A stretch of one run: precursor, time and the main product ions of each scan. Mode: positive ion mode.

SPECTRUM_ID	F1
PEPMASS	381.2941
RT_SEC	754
Peak	Peak m/z	abundance (%)
1	381.297	100
2	297.865	6
3	128.151	6
4	223.148	6
5	339.185	6
6	253.215	6
7	185.018	5
8	364.289	5
9	158.995	5
10	172.108	4
11	105.072	4
12	184.074	4
13	357.196	4
14	365.311	4
15	343.357	4
16	153.017	4
17	184.980	4
18	255.067	4
19	327.795	4
20	366.290	4
21	197.059	4
22	209.085	4
23	319.809	3
24	262.089	3
25	358.199	3
26	379.339	3
27	312.983	2
$$$$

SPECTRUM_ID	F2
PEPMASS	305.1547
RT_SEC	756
Peak	Peak m/z	abundance (%)
1	305.157	100
2	190.947	7
3	84.934	6
4	100.073	6
5	263.195	4
6	239.161	3
$$$$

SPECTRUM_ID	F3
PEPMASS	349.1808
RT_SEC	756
Peak	Peak m/z	abundance (%)
1	349.183	100
2	305.247	10
3	280.302	10
4	310.306	9
5	347.288	8
6	304.809	6
7	288.156	6
$$$$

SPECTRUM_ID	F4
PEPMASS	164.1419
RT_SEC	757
Peak	Peak m/z	abundance (%)
1	164.143	100
2	135.105	49
3	134.097	38
4	149.122	10
5	150.126	8
6	120.079	7
7	147.084	6
8	136.109	6
9	146.989	5
10	160.953	5
11	162.131	4
12	150.045	3
13	121.084	3
14	136.167	2
$$$$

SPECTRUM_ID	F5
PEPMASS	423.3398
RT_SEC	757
Peak	Peak m/z	abundance (%)
1	423.345	100
2	323.220	11
3	341.174	9
4	288.926	9
5	421.801	8
6	216.925	8
7	236.133	8
8	124.969	8
9	421.308	8
10	337.109	7
11	378.812	6
12	342.182	6
13	379.413	6
14	173.078	5
15	211.082	4
$$$$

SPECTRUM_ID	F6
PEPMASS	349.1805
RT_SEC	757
Peak	Peak m/z	abundance (%)
1	349.184	100
2	203.109	11
3	306.281	8
4	347.081	8
5	347.209	8
6	213.110	7
7	346.736	7
8	177.174	6
9	347.290	6
10	288.971	6
11	309.200	4
$$$$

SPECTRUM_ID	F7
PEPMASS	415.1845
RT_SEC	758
Peak	Peak m/z	abundance (%)
1	415.187	100
2	116.052	25
3	172.114	18
4	413.311	10
5	296.216	9
6	185.077	7
7	169.070	6
8	412.416	6
9	173.120	5
10	118.049	5
11	349.192	5
12	413.253	5
13	210.094	5
14	264.903	4
15	104.052	4
16	300.144	4
17	327.186	4
18	347.185	4
19	336.321	4
20	171.824	3
21	208.942	3
22	117.056	3
$$$$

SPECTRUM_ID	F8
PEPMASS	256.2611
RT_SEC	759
Peak	Peak m/z	abundance (%)
1	256.264	100
2	99.078	6
3	238.251	6
4	125.089	5
5	237.226	5
6	231.934	4
$$$$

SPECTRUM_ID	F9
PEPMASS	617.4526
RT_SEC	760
Peak	Peak m/z	abundance (%)
1	617.458	100
2	540.005	37
3	558.015	24
4	413.976	22
5	475.995	21
6	477.991	21
7	393.972	19
8	598.055	19
9	307.972	17
10	225.936	16
11	493.149	15
12	505.691	15
13	135.006	14
14	257.106	14
15	269.931	13
16	381.287	13
17	533.254	13
18	556.893	13
19	331.955	13
20	288.843	13
21	212.919	12
22	382.310	12
23	354.937	12
24	505.275	12
25	615.571	12
26	213.962	12
27	294.929	12
28	349.837	11
$$$$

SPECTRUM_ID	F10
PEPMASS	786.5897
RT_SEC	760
Peak	Peak m/z	abundance (%)
1	184.073	100
2	786.595	26
3	185.079	21
4	150.127	13
5	146.981	13
6	104.109	12
7	120.081	11
8	784.630	11
9	107.970	11
10	370.928	11
11	782.906	10
12	125.000	10
13	430.911	10
14	491.387	10
15	465.329	9
16	599.092	9
17	671.435	9
18	727.502	9
19	645.573	9
20	346.788	9
21	582.899	9
22	242.940	9
23	327.089	9
24	495.472	9
25	603.523	9
26	644.013	9
27	646.773	9
28	782.817	9
$$$$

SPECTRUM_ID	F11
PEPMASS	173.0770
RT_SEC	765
Peak	Peak m/z	abundance (%)
1	173.078	100
2	160.126	10
3	133.075	10
4	137.956	5
$$$$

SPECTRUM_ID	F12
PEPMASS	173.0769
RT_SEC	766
Peak	Peak m/z	abundance (%)
1	173.078	100
2	171.086	15
3	135.110	11
4	137.130	11
5	132.000	10
6	145.087	10
7	160.101	9
8	158.093	9
$$$$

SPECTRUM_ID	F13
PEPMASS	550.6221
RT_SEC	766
Peak	Peak m/z	abundance (%)
1	550.625	100
2	136.111	12
3	548.053	12
4	261.139	11
5	525.333	10
6	525.661	10
7	107.964	9
8	365.228	9
9	135.003	9
10	375.141	9
11	298.343	9
12	507.393	8
13	472.903	7
14	412.849	7
15	416.086	7
16	398.900	7
17	544.541	7
18	548.609	7
19	443.416	7
20	486.358	6
21	485.320	6
22	547.307	6
23	464.510	5
24	546.111	5
25	547.522	5
26	547.177	5
$$$$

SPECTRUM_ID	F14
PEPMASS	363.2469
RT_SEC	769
Peak	Peak m/z	abundance (%)
1	363.250	100
2	158.962	14
3	251.128	8
4	226.953	8
5	306.156	5
6	139.003	5
7	361.321	4
8	359.753	4
9	153.125	4
10	330.188	4
11	231.038	3
$$$$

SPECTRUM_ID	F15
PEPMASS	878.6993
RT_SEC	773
Peak	Peak m/z	abundance (%)
1	878.701	100
2	474.948	20
3	200.950	19
4	876.561	19
5	543.909	18
6	146.987	17
7	226.955	16
8	469.171	16
9	270.998	16
10	362.851	16
11	370.917	16
12	259.931	15
13	218.914	15
14	242.931	15
15	264.925	15
16	678.898	14
17	192.965	14
18	158.975	14
19	197.974	14
20	771.566	14
21	216.925	14
22	496.580	14
23	809.536	14
24	395.200	13
25	283.018	13
26	603.358	13
27	760.615	13
28	618.820	13
$$$$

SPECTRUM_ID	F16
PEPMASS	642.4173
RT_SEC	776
Peak	Peak m/z	abundance (%)
1	200.955	100
2	631.940	67
3	605.594	65
4	505.329	62
5	602.020	59
6	574.851	57
7	264.281	56
8	339.049	56
9	640.454	56
10	611.397	55
11	137.010	52
12	311.928	51
13	515.296	49
14	245.886	48
15	489.915	48
16	637.501	48
17	178.114	47
18	197.981	47
19	234.953	47
20	270.991	47
21	216.927	46
22	631.465	46
23	634.885	46
24	535.279	44
25	553.185	43
26	640.627	43
$$$$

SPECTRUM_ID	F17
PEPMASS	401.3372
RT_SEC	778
Peak	Peak m/z	abundance (%)
1	401.342	100
2	383.341	13
3	384.317	13
4	292.953	12
5	119.958	9
6	189.163	9
7	147.081	9
8	359.998	9
9	184.068	8
10	175.115	8
11	213.767	8
12	399.323	8
13	213.180	8
14	379.000	8
15	195.144	7
16	105.071	7
17	123.118	7
18	207.213	7
19	285.137	7
20	173.132	7
21	128.955	7
22	366.789	7
23	355.342	6
24	365.327	6
25	107.046	6
26	204.990	6
27	237.158	6
28	183.111	6
$$$$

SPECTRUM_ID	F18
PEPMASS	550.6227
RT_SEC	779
Peak	Peak m/z	abundance (%)
1	550.628	100
2	298.346	15
3	349.194	5
4	483.199	5
5	359.859	5
6	299.348	4
7	405.182	4
8	535.569	4
9	135.004	4
10	280.892	4
11	472.280	4
12	184.885	4
13	296.343	4
14	464.201	4
15	527.493	4
16	412.853	3
17	282.319	3
18	365.879	3
19	548.272	3
20	302.933	3
21	548.706	3
22	483.868	3
23	548.081	3
24	509.251	3
25	392.897	3
26	415.048	3
27	543.162	3
28	545.889	3
$$$$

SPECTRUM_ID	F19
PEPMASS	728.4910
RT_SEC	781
Peak	Peak m/z	abundance (%)
1	728.499	100
2	226.948	63
3	660.583	33
4	725.679	31
5	685.430	26
6	726.183	26
7	589.539	25
8	726.533	24
9	184.073	24
10	362.928	22
11	591.568	22
12	640.020	22
13	667.451	21
14	174.148	20
15	326.945	20
16	726.566	20
17	685.766	20
18	416.846	19
19	523.219	18
20	662.593	18
21	689.455	18
22	589.613	18
23	326.891	18
24	631.644	17
25	726.360	17
26	618.132	17
27	693.647	17
28	265.249	17
$$$$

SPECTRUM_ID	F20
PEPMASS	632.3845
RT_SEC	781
Peak	Peak m/z	abundance (%)
1	598.398	100
2	598.894	55
3	599.908	30
4	599.400	30
5	226.952	14
6	358.765	13
7	599.346	12
8	505.284	11
9	362.923	10
10	600.389	9
11	346.199	9
12	434.833	9
13	430.854	9
14	576.894	9
15	630.369	9
16	630.459	9
17	223.160	9
18	608.747	8
19	576.402	8
20	610.378	8
21	371.888	7
22	276.196	7
23	385.879	7
24	387.852	7
25	600.911	7
26	244.939	7
27	598.727	7
28	583.375	7
$$$$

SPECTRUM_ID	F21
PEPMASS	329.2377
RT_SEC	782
Peak	Peak m/z	abundance (%)
1	329.242	100
2	286.279	16
3	289.159	13
4	287.171	12
5	286.309	10
6	327.338	10
7	139.151	9
8	326.344	9
9	327.231	9
10	141.168	9
11	261.129	9
12	312.867	8
13	304.295	7
14	327.132	7
15	287.313	7
16	56.053	6
17	300.119	6
18	262.134	6
$$$$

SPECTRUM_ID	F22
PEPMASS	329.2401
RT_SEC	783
Peak	Peak m/z	abundance (%)
1	329.241	100
2	283.178	15
3	178.174	14
4	327.210	13
5	261.133	12
6	306.302	11
7	268.258	11
8	286.311	10
9	180.180	9
10	327.344	9
11	286.276	9
12	290.150	9
13	303.296	8
14	119.963	8
15	327.391	8
16	150.130	7
17	213.078	7
18	287.279	7
19	269.983	5
20	286.066	5
21	286.709	5
22	267.269	5
$$$$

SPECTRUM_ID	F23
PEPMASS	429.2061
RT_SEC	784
Peak	Peak m/z	abundance (%)
1	429.207	100
2	427.304	29
3	226.950	27
4	317.083	20
5	340.358	12
6	95.086	11
7	191.021	11
8	107.970	10
9	387.272	10
10	143.986	9
11	227.960	8
12	233.060	8
13	314.182	8
14	381.295	7
15	97.062	7
16	158.962	7
17	209.011	7
18	253.211	7
19	361.238	6
20	411.132	6
21	305.139	5
22	389.288	5
23	312.304	5
24	411.063	5
25	294.936	4
$$$$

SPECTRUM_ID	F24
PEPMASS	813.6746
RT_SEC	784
Peak	Peak m/z	abundance (%)
1	184.074	100
2	813.678	31
3	150.127	15
4	185.076	7
5	811.669	6
6	151.129	6
$$$$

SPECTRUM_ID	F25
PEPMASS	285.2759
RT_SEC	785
Peak	Peak m/z	abundance (%)
1	285.280	100
2	269.715	34
3	153.133	32
4	117.966	30
5	187.168	30
6	161.127	30
7	177.118	30
8	216.922	29
9	177.166	28
10	131.103	26
11	239.152	26
12	261.892	26
13	191.175	23
14	215.198	23
15	199.168	22
16	202.188	22
17	218.102	21
18	283.279	21
19	247.236	20
20	192.871	18
21	229.221	18
22	217.103	15
23	265.243	15
24	135.117	15
25	283.188	15
26	268.262	13
$$$$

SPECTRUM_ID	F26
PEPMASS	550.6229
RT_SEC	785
Peak	Peak m/z	abundance (%)
1	550.627	100
2	298.351	12
3	296.339	10
4	483.295	4
5	510.307	3
6	135.119	3
7	282.315	3
8	515.445	3
9	507.276	3
10	205.079	3
11	254.140	3
12	510.140	3
13	485.327	3
14	548.388	3
15	270.978	3
16	218.919	2
17	417.744	2
18	478.320	2
19	509.278	2
20	548.313	2
21	548.479	2
22	509.332	2
23	534.546	2
24	548.779	2
25	547.400	2
26	315.015	2
27	547.451	2
$$$$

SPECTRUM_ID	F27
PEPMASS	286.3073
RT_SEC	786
Peak	Peak m/z	abundance (%)
1	286.310	100
2	268.287	12
3	283.973	11
4	184.890	10
5	205.932	10
6	202.890	9
7	240.150	9
8	167.147	8
9	284.137	7
10	219.981	7
11	226.951	7
12	242.850	6
$$$$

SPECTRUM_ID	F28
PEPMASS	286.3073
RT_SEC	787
Peak	Peak m/z	abundance (%)
1	239.149	100
2	216.925	81
3	272.100	81
4	284.294	81
5	119.089	71
6	202.870	69
7	218.917	68
8	284.334	62
9	150.936	60
10	217.101	60
11	241.883	53
12	220.938	35
$$$$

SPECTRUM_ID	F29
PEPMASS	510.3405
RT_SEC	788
Peak	Peak m/z	abundance (%)
1	510.344	100
2	508.579	44
3	226.951	4
4	336.912	3
5	333.287	3
6	195.100	3
7	441.114	3
8	441.349	3
9	371.876	3
10	499.859	2
11	508.344	2
12	352.239	2
13	508.439	2
14	256.283	2
15	270.314	2
16	262.901	2
17	374.872	2
18	217.198	2
19	466.829	2
20	158.962	2
21	384.856	2
22	505.808	2
23	201.863	2
24	306.898	2
25	375.257	2
26	423.278	2
27	507.407	2
$$$$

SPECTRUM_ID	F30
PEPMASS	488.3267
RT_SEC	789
Peak	Peak m/z	abundance (%)
1	488.332	100
2	354.887	6
3	203.063	5
4	486.334	4
5	485.327	4
6	327.129	4
7	398.237	3
8	467.836	3
9	486.727	3
10	359.164	3
11	420.874	3
12	486.235	3
13	265.957	3
14	200.955	3
15	158.965	3
16	432.284	3
17	226.952	2
18	485.388	2
19	352.901	2
20	423.319	2
21	404.913	2
22	447.376	2
23	336.934	2
24	350.870	2
$$$$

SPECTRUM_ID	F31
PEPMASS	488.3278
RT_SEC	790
Peak	Peak m/z	abundance (%)
1	488.330	100
2	226.951	5
3	485.317	4
4	352.893	4
5	200.949	4
6	216.926	3
7	420.884	3
8	265.979	3
9	133.082	3
10	486.244	3
11	485.347	3
12	218.078	2
13	218.920	2
14	352.802	2
15	422.967	2
16	357.292	2
17	325.217	2
18	472.544	2
19	421.246	2
20	472.004	2
21	90.978	2
22	295.264	2
23	336.923	2
24	440.897	2
25	240.916	2
26	217.124	2
27	189.024	2
$$$$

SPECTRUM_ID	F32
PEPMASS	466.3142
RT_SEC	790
Peak	Peak m/z	abundance (%)
1	466.320	100
2	158.967	12
3	268.941	12
4	330.934	12
5	464.244	11
6	401.951	11
7	299.958	10
8	423.246	9
9	259.034	9
10	296.291	9
11	150.121	9
12	389.335	9
13	420.931	8
14	224.208	8
15	464.300	7
16	331.017	7
17	244.942	7
18	463.314	7
19	136.116	7
20	314.976	7
21	423.315	6
22	400.998	6
23	411.245	6
24	463.370	6
25	464.348	6
26	423.012	5
27	200.948	5
$$$$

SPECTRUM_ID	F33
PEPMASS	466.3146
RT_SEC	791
Peak	Peak m/z	abundance (%)
1	466.317	100
2	352.800	7
3	401.313	6
4	159.970	5
5	134.999	4
6	423.209	4
7	243.285	4
8	217.110	4
9	244.285	4
10	329.241	4
11	332.979	4
12	184.877	3
13	245.896	3
14	423.327	3
15	463.299	3
16	464.356	3
17	270.978	3
18	447.781	3
19	447.844	3
20	266.967	3
21	417.850	3
22	464.399	3
23	411.245	3
24	265.960	2
25	260.946	2
26	328.906	2
27	257.927	2
$$$$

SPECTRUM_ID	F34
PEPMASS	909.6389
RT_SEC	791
Peak	Peak m/z	abundance (%)
1	909.644	100
2	906.868	6
3	907.614	5
4	752.803	4
5	474.827	4
6	640.231	4
7	299.947	4
8	376.303	4
9	528.916	4
10	301.216	4
11	465.205	3
12	216.914	3
13	239.959	3
14	712.895	3
15	270.978	3
16	606.030	3
17	527.964	3
18	762.483	3
19	810.800	3
20	821.272	3
21	217.104	3
22	437.885	3
23	273.201	3
24	135.008	3
25	226.950	3
26	702.870	3
27	702.392	3
28	227.957	3
$$$$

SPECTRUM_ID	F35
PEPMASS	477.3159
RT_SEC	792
Peak	Peak m/z	abundance (%)
1	437.265	100
2	438.270	38
3	475.320	32
4	439.280	25
5	269.153	17
6	477.317	16
7	475.261	16
8	437.801	14
9	458.324	13
10	293.311	13
11	271.978	12
12	156.080	12
13	403.169	11
14	406.854	11
15	241.166	11
16	363.883	10
17	202.992	10
18	226.951	10
19	305.853	10
20	452.861	9
21	390.923	8
22	343.911	8
23	433.324	8
24	455.276	8
25	217.095	8
26	436.278	8
27	365.183	8
28	440.053	6
$$$$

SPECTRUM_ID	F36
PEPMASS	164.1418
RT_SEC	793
Peak	Peak m/z	abundance (%)
1	164.143	100
2	134.096	34
3	135.105	29
4	149.123	9
5	121.084	7
6	148.113	7
7	136.110	6
8	137.111	4
9	120.080	4
10	131.087	3
11	135.128	3
12	116.989	3
13	147.083	3
14	134.138	3
15	105.062	3
16	122.063	3
17	132.078	3
18	162.112	3
19	146.095	3
20	147.108	2
21	150.123	2
22	162.137	2
23	123.055	2
24	106.072	2
25	107.072	2
$$$$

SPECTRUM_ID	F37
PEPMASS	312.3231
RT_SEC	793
Peak	Peak m/z	abundance (%)
1	312.326	100
2	116.104	10
3	175.957	9
4	310.317	8
5	135.136	7
6	130.118	6
7	239.229	6
8	208.209	5
9	139.003	5
10	243.943	4
11	242.937	4
12	272.261	4
13	264.964	4
14	158.962	3
15	256.261	3
$$$$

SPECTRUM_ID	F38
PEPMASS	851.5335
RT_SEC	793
Peak	Peak m/z	abundance (%)
1	437.266	100
2	438.271	27
3	226.954	12
4	439.289	6
5	666.610	6
6	849.538	6
7	136.112	5
8	250.080	5
9	311.022	5
10	416.777	5
11	237.968	5
12	648.623	5
13	378.906	5
14	779.505	5
15	851.542	5
16	268.969	5
17	288.164	5
18	388.857	5
19	670.604	5
20	282.315	5
21	667.636	5
22	596.859	5
23	755.427	5
24	252.879	4
25	265.957	4
26	447.886	4
27	189.145	4
28	270.982	4
$$$$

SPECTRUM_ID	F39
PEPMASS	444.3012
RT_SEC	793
Peak	Peak m/z	abundance (%)
1	444.305	100
2	226.956	28
3	352.206	20
4	151.135	15
5	134.999	15
6	375.319	14
7	243.936	14
8	306.901	13
9	150.133	13
10	173.016	12
11	441.289	12
12	380.857	12
13	442.327	11
14	413.298	11
15	291.868	10
16	310.840	9
17	442.377	9
18	396.313	8
19	360.323	8
20	442.210	7
21	421.028	5
$$$$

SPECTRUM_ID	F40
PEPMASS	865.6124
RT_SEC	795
Peak	Peak m/z	abundance (%)
1	495.299	100
2	865.617	72
3	393.298	38
4	496.301	26
5	394.298	15
6	497.302	13
7	226.951	13
8	386.404	8
9	216.919	8
10	863.897	8
11	413.262	8
12	203.083	8
13	146.912	8
14	598.528	8
15	360.314	7
16	150.127	7
17	656.886	7
18	221.069	7
19	402.826	7
20	534.469	7
21	796.779	7
22	315.008	7
23	365.232	7
24	797.610	7
25	459.015	7
26	529.264	7
27	488.872	7
28	431.238	6
$$$$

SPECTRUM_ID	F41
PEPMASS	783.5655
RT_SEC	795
Peak	Peak m/z	abundance (%)
1	393.296	100
2	413.267	35
3	394.306	25
4	414.268	20
5	184.070	14
6	200.954	11
7	150.126	9
8	395.317	9
9	396.912	8
10	189.019	7
11	413.339	7
12	582.905	7
13	282.182	7
14	281.189	7
15	260.953	6
16	397.282	6
17	306.898	6
18	599.254	6
19	445.358	6
20	646.010	6
21	412.898	6
22	274.970	5
23	251.028	5
24	310.296	5
25	511.914	5
26	375.867	5
27	444.964	5
28	758.027	5
$$$$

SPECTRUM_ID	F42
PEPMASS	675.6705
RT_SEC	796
Peak	Peak m/z	abundance (%)
1	338.341	100
2	339.343	24
3	321.317	11
4	109.102	9
5	135.117	6
6	114.090	6
7	128.104	6
8	340.343	5
9	125.094	5
10	205.194	5
$$$$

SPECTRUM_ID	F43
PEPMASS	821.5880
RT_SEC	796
Peak	Peak m/z	abundance (%)
1	821.597	100
2	226.952	16
3	150.128	13
4	184.072	12
5	776.556	9
6	185.075	9
7	483.313	9
8	688.709	9
9	430.912	9
10	200.953	8
11	218.917	8
12	819.640	8
13	302.223	8
14	757.523	8
15	216.921	8
16	146.982	8
17	388.861	8
18	582.833	8
19	258.935	7
20	422.877	7
21	255.914	7
22	436.857	7
23	530.863	7
24	242.844	7
25	492.545	7
26	227.954	7
27	494.562	7
28	510.024	7
$$$$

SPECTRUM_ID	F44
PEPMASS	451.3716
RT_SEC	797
Peak	Peak m/z	abundance (%)
1	451.374	100
2	413.263	15
3	282.285	9
4	354.323	6
5	158.967	6
6	252.876	6
7	448.978	5
8	249.920	5
9	381.331	5
10	245.937	4
11	196.102	4
12	244.839	4
13	449.353	4
14	264.929	4
15	381.288	4
16	129.987	4
17	236.932	4
18	311.314	3
19	326.906	3
20	189.010	3
21	278.084	3
22	286.299	3
23	324.894	3
24	219.925	3
25	361.813	3
26	413.310	3
27	376.168	3
28	392.929	3
$$$$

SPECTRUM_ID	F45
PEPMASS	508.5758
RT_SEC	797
Peak	Peak m/z	abundance (%)
1	508.580	100
2	226.953	13
3	506.577	10
4	242.274	7
5	492.543	6
6	373.171	6
7	211.134	6
8	353.013	6
9	506.345	6
10	262.886	5
11	224.124	5
12	320.856	5
13	179.156	5
14	256.264	5
15	360.323	5
16	361.329	4
17	477.181	4
18	284.295	4
19	467.350	4
20	217.101	4
21	256.299	4
22	257.081	4
23	270.320	4
24	352.307	4
25	453.328	4
26	505.378	3
27	403.981	3
28	461.799	3
$$$$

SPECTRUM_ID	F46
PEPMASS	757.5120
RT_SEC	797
Peak	Peak m/z	abundance (%)
1	757.519	100
2	184.072	66
3	754.570	36
4	352.910	30
5	755.584	27
6	226.952	24
7	755.568	24
8	365.130	21
9	172.120	20
10	368.900	19
11	431.941	19
12	712.518	19
13	158.967	19
14	371.163	18
15	376.318	18
16	620.530	18
17	270.975	18
18	200.957	17
19	243.943	17
20	472.869	17
21	676.873	17
22	281.931	16
23	517.834	16
24	473.328	15
25	612.155	15
26	634.499	15
27	755.493	15
28	215.187	14
$$$$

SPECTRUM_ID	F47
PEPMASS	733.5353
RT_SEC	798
Peak	Peak m/z	abundance (%)
1	733.544	100
2	591.568	6
3	184.071	6
4	731.542	5
5	336.931	4
6	591.891	4
7	668.969	4
8	581.148	4
9	185.891	3
10	259.932	3
11	731.623	3
12	345.249	3
13	470.000	3
14	162.998	3
15	413.262	3
16	411.887	3
17	158.963	3
18	352.905	3
19	150.126	3
20	155.179	3
21	374.056	3
22	448.927	3
23	309.291	3
24	590.551	3
25	430.908	3
26	242.943	3
27	625.876	3
28	579.542	3
$$$$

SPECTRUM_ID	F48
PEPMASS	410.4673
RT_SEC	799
Peak	Peak m/z	abundance (%)
1	410.473	100
2	226.958	11
3	186.888	10
4	184.071	9
5	249.080	8
6	189.011	8
7	339.159	8
8	368.331	8
9	315.747	7
10	245.054	7
11	185.080	7
12	217.116	7
13	264.262	7
14	345.889	7
15	324.198	7
16	344.255	7
17	305.147	6
18	130.965	6
19	254.871	5
20	345.190	5
21	272.967	5
$$$$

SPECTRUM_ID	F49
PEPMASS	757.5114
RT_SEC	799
Peak	Peak m/z	abundance (%)
1	757.514	100
2	184.074	84
3	150.128	70
4	479.235	48
5	755.723	40
6	294.953	38
7	754.574	34
8	671.035	34
9	557.797	33
10	164.005	31
11	226.954	31
12	744.733	31
13	755.589	29
14	200.967	28
15	239.934	28
16	326.881	28
17	446.889	28
18	379.941	28
19	490.881	28
20	284.990	27
21	415.304	27
22	727.949	27
23	216.916	26
24	420.874	26
25	715.002	26
26	506.184	26
27	554.910	26
28	269.944	25
$$$$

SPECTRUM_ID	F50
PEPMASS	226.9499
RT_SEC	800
Peak	Peak m/z	abundance (%)
1	98.958	100
2	131.090	96
3	225.138	96
4	214.018	90
5	158.963	87
6	210.112	87
7	218.131	86
8	222.860	82
9	184.991	79
10	184.206	70
11	128.138	68
12	167.147	66
13	225.174	61
14	181.105	46
$$$$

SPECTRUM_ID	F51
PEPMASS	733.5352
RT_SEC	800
Peak	Peak m/z	abundance (%)
1	733.544	100
2	226.950	22
3	591.565	16
4	592.566	15
5	135.002	12
6	590.558	10
7	150.128	10
8	601.827	10
9	191.176	9
10	261.130	9
11	396.916	9
12	184.075	8
13	262.138	8
14	200.949	7
15	185.075	7
16	464.900	7
17	650.866	7
18	158.964	7
19	729.690	7
20	396.310	7
21	416.286	7
22	463.833	7
23	522.582	7
24	730.601	7
25	362.931	6
26	434.900	6
27	356.334	6
28	729.641	6
$$$$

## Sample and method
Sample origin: Streptococcus oralis
Mass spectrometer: maXis
This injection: material: biofilm extract
Study: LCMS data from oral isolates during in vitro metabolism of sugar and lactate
